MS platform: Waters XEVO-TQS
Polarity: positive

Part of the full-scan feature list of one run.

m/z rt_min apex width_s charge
73.485 3.86 3.3e6 22 -
199.454 3.86 3.2e6 27 -
174.223 3.89 5.5e6 153 -
120.045 3.89 3.4e6 29 -
219.882 3.89 3.3e6 12 -
114.986 3.89 3.1e6 29 -
75.343 3.93 4.2e6 77 -
128.050 3.93 4.1e6 59 -
135.863 3.93 4.1e6 141 -
163.849 3.93 4.0e6 43 -
156.036 3.93 3.6e6 29 -
99.871 3.93 3.4e6 35 -
139.962 3.93 3.3e6 14 -
102.305 3.93 3.3e6 39 -
195.292 3.93 3.3e6 33 -
249.018 3.93 3.1e6 24 -
162.248 3.96 4.6e6 80 -
101.857 3.99 4.1e6 71 -
111.207 3.99 4.0e6 45 -
136.055 3.99 4.0e6 61 -
220.010 3.99 3.6e6 20 -
134.390 3.99 3.2e6 22 -
219.562 3.99 3.1e6 20 -
160.134 3.99 3.0e6 22 -
194.779 4.03 3.9e6 35 -
170.253 4.03 3.7e6 35 -
169.740 4.03 3.5e6 41 -
120.877 4.03 3.4e6 22 -
198.750 4.03 3.4e6 24 -
144.637 4.03 3.1e6 20 -
219.946 4.03 2.7e6 14 -
174.415 4.06 3.6e6 27 -
155.716 4.06 3.3e6 12 -
170.189 4.10 5.1e6 151 -
218.601 4.10 3.7e6 16 -
72.268 4.10 3.6e6 12 -
119.853 4.10 3.6e6 18 -
220.330 4.10 3.1e6 16 -
164.105 4.13 4.6e6 71 -
119.917 4.13 3.7e6 41 -
175.120 4.13 3.4e6 88 -
202.976 4.13 3.2e6 14 -
112.936 4.13 3.1e6 14 -
162.440 4.13 2.9e6 12 -
132.597 4.16 5.4e6 33 -
113.705 4.16 4.1e6 37 -
145.149 4.16 3.4e6 47 -
235.058 4.16 3.0e6 22 -
195.164 4.20 3.5e6 16 -
144.701 4.20 3.3e6 31 -
112.872 4.20 3.3e6 20 -
195.228 4.23 3.6e6 20 -
116.010 4.23 3.5e6 37 -
57.922 4.23 3.5e6 14 -
129.971 4.23 2.9e6 14 -
175.312 4.23 2.8e6 8 -
116.138 4.27 4.6e6 14 -
145.085 4.27 4.5e6 61 -
57.858 4.27 4.5e6 20 -
220.138 4.27 4.1e6 14 -
169.804 4.27 4.0e6 22 -
113.256 4.27 3.8e6 77 -
220.202 4.27 3.6e6 18 -
227.118 4.27 2.8e6 12 -
220.074 4.30 4.5e6 35 -
174.607 4.30 3.8e6 18 -
170.125 4.30 3.7e6 59 -
194.907 4.30 3.5e6 18 -
155.972 4.30 3.2e6 20 -
139.770 4.30 2.9e6 12 -
58.114 4.33 4.1e6 86 -
113.000 4.33 3.8e6 27 -
115.946 4.33 3.5e6 27 -
130.163 4.33 3.2e6 22 -
159.430 4.37 4.8e6 175 -
116.266 4.37 4.1e6 55 -
148.543 4.37 3.8e6 29 -
171.469 4.37 3.5e6 57 -
119.725 4.37 3.2e6 41 -
113.961 4.40 4.9e6 186 -
132.277 4.40 4.8e6 86 -
179.538 4.40 4.7e6 22 -
129.203 4.40 4.6e6 37 -
149.376 4.40 3.8e6 33 -
112.808 4.40 3.6e6 37 -
133.301 4.40 3.5e6 24 -
114.345 4.40 3.1e6 35 -
170.060 4.44 4.3e6 59 -
131.700 4.47 4.0e6 41 -
199.390 4.47 4.0e6 37 -
129.139 4.47 3.4e6 37 -
146.814 4.47 3.2e6 20 -
131.636 4.50 3.7e6 49 -
114.986 4.50 3.7e6 20 -
114.153 4.50 3.5e6 10 -
111.143 4.50 3.0e6 27 -
156.036 4.54 4.9e6 22 -
173.647 4.54 4.7e6 114 -
129.779 4.54 4.0e6 12 -
164.233 4.54 4.0e6 22 -
195.099 4.54 3.4e6 22 -
145.341 4.54 3.0e6 16 -
113.833 4.57 5.2e6 194 -
169.932 4.57 4.7e6 12 -
161.992 4.57 4.4e6 24 -
58.050 4.57 4.0e6 57 -
175.055 4.57 3.6e6 12 -
130.420 4.57 3.4e6 12 -
219.626 4.61 3.1e6 33 -
120.237 4.64 5.8e6 75 -
75.278 4.64 5.4e6 310 -
120.109 4.64 4.9e6 47 -
113.897 4.64 4.1e6 86 -
119.789 4.67 4.5e6 33 -
118.444 4.67 4.5e6 14 -
74.382 4.67 4.5e6 69 -
175.120 4.67 4.3e6 22 -
112.872 4.67 3.8e6 16 -
119.853 4.67 3.6e6 14 -
178.514 4.67 3.6e6 14 -
155.972 4.67 3.5e6 14 -
134.326 4.71 5.0e6 202 -
169.868 4.71 3.9e6 16 -
144.957 4.71 3.8e6 51 -
90.905 4.71 3.6e6 39 -
99.359 4.74 5.4e6 100 -
169.804 4.74 3.9e6 33 -
174.863 4.74 3.7e6 16 -
279.498 4.74 3.2e6 16 -
58.499 4.78 4.9e6 51 -
144.765 4.78 4.1e6 35 -
198.814 4.78 3.9e6 41 -
70.027 4.78 3.8e6 14 -
156.100 4.78 3.5e6 18 -
145.021 4.78 3.2e6 14 -
173.839 4.81 7.4e6 310 -
120.173 4.81 3.8e6 45 -
143.228 4.81 3.3e6 16 -
127.730 4.84 5.1e6 88 -
132.213 4.84 4.7e6 8 -
55.488 4.84 3.6e6 16 -
113.961 4.88 4.7e6 31 -
111.207 4.88 3.7e6 12 -
163.528 4.88 3.6e6 37 -
174.799 4.88 3.5e6 61 -
133.301 4.88 3.4e6 18 -
57.986 4.91 4.3e6 47 -
145.085 4.91 4.2e6 16 -
76.367 4.91 4.2e6 73 -
113.064 4.91 3.9e6 16 -
220.138 4.91 3.8e6 16 -
57.922 4.91 3.7e6 12 -
143.100 4.91 2.9e6 18 -
174.927 4.95 3.5e6 27 -
121.198 4.95 3.2e6 16 -
69.771 4.98 4.7e6 29 -
114.217 4.98 4.6e6 112 -
132.085 4.98 4.2e6 122 -
194.907 4.98 3.8e6 24 -
131.957 5.01 4.6e6 12 -
133.622 5.01 4.4e6 55 -
199.326 5.01 4.1e6 29 -
131.636 5.01 4.0e6 35 -
100.320 5.01 3.8e6 31 -
174.735 5.01 3.7e6 22 -
163.849 5.01 3.4e6 18 -
75.086 5.05 7.1e6 267 -
131.829 5.05 5.8e6 100 -
148.607 5.05 4.5e6 35 -
119.981 5.05 4.4e6 43 -
161.671 5.05 3.8e6 39 -
128.370 5.05 3.2e6 18 -
74.574 5.08 7.4e6 324 -
71.628 5.08 6.1e6 104 -
130.227 5.08 5.2e6 20 -
106.404 5.08 4.6e6 20 -
113.897 5.08 4.5e6 55 -
203.104 5.08 4.3e6 29 -
155.780 5.08 4.3e6 39 -
161.927 5.08 4.1e6 20 -
99.743 5.08 4.1e6 41 -
76.303 5.12 6.1e6 157 -
73.485 5.12 5.0e6 39 -
57.730 5.12 4.0e6 24 -
134.390 5.12 4.0e6 14 -
88.408 5.12 3.9e6 116 -
161.735 5.12 3.5e6 22 -
174.351 5.15 5.2e6 230 -
131.700 5.15 4.6e6 31 -
130.420 5.15 4.4e6 24 -
155.844 5.15 4.0e6 27 -
58.178 5.15 3.8e6 12 -
102.305 5.15 3.7e6 29 -
170.317 5.15 3.6e6 27 -
110.759 5.15 3.3e6 14 -
128.626 5.18 5.9e6 102 -
114.089 5.18 4.0e6 114 -
118.572 5.18 3.3e6 14 -
377.978 5.22 4.6e6 24 -
163.977 5.22 4.2e6 31 -
